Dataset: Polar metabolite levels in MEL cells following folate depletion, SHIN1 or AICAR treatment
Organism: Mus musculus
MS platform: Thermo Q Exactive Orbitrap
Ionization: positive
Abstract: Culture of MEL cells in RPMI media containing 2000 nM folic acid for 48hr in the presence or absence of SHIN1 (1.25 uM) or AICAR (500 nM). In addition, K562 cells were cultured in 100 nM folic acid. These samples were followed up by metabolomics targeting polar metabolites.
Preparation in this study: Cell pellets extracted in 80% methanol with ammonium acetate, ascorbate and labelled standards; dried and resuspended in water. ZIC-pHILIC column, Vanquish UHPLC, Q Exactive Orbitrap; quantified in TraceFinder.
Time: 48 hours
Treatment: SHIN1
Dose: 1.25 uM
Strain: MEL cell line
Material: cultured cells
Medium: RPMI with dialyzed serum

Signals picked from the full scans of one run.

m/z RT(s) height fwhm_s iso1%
171.113 34 2.2e6 27 -
385.274 98 3.9e6 6 24
339.289 98 2.8e6 7 25
902.394 99 8.8e6 7 58
885.368 99 6.6e6 7 43
869.373 99 4.5e6 7 67
838.559 99 3.7e6 9 55
810.530 99 2.5e6 7 42
884.543 99 2.5e6 7 77
836.544 100 3.1e6 9 57
904.590 100 2.5e6 10 64
538.520 100 2.5e6 9 41
654.332 100 2.3e6 9 39
832.585 102 1.8e7 14 54
149.023 102 1.0e7 12 8
766.537 102 8.3e6 17 51
764.522 102 4.7e6 16 55
830.570 102 4.4e6 13 55
790.537 102 3.3e6 14 49
81.394 102 3.3e6 7 -
778.538 102 2.8e6 16 53
87.399 102 2.6e6 6 -
766.573 102 2.5e6 17 56
792.552 102 2.4e6 17 49
854.569 102 2.3e6 13 54
759.572 103 4.5e7 22 -
391.284 103 4.4e7 10 25
784.585 103 3.9e7 20 46
808.585 103 3.0e7 17 49
782.569 103 2.3e7 17 52
806.569 103 1.9e7 16 53
756.553 103 1.5e7 16 47
780.553 103 1.3e7 16 44
810.599 103 1.2e7 20 45
834.600 103 1.2e7 16 47
731.542 103 1.1e7 17 -
794.604 103 5.4e6 17 49
740.523 103 5.0e6 19 48
804.554 103 4.8e6 13 53
792.590 103 4.4e6 14 44
84.285 103 3.8e6 22 -
768.551 103 3.4e6 25 61
742.575 103 2.9e6 22 40
750.539 103 2.8e6 17 40
813.619 103 2.6e6 22 -
856.584 103 2.4e6 13 67
724.527 103 2.3e6 25 -
738.507 103 2.2e6 16 55
770.567 103 2.2e6 20 57
744.554 105 6.4e6 22 -
754.538 105 4.8e6 16 46
769.593 105 3.1e6 17 -
776.582 106 3.2e6 16 40
732.554 107 1.1e8 23 41
758.569 107 1.0e8 22 -
786.600 107 8.6e7 32 -
704.522 107 2.4e7 20 41
730.538 107 2.3e7 19 -
706.538 107 1.6e7 32 43
744.590 107 1.5e7 35 48
746.569 107 1.4e7 25 43
361.222 107 1.1e7 12 20
678.506 107 1.0e7 22 42
772.584 107 1.0e7 23 53
718.538 107 6.8e6 23 43
768.589 107 5.8e6 22 -
87.400 107 3.1e6 26 -
720.552 107 2.2e6 25 35
702.506 107 2.2e6 17 -
800.616 107 2.2e6 35 -
718.574 109 1.7e7 33 45
770.605 109 7.4e6 26 52
378.249 109 5.7e6 12 15
812.615 109 4.3e6 26 -
395.293 109 3.2e6 13 -
745.557 109 2.8e6 20 -
716.559 109 2.3e6 23 -
408.368 109 3.4e6 15 -
391.342 111 2.7e6 14 -
760.584 112 1.3e8 35 44
393.286 112 1.1e8 13 22
787.604 112 4.0e7 33 33
376.259 112 3.0e7 13 22
772.621 112 1.1e7 45 45
84.509 112 4.7e6 20 -
814.632 112 3.6e6 53 -
796.620 112 3.0e6 23 42
692.558 112 2.7e6 35 -
329.005 112 2.4e6 9 14
84.507 112 2.3e6 20 -
149.060 113 1.6e7 13 11
747.610 113 1.2e7 52 -
735.572 113 3.8e6 48 26
315.123 113 7.4e6 10 23
332.149 113 6.6e6 10 -
236.113 115 1.0e7 9 10
159.065 115 6.0e6 9 9
789.617 115 3.4e6 52 -
163.075 115 2.6e6 16 12
327.008 115 2.5e6 10 16
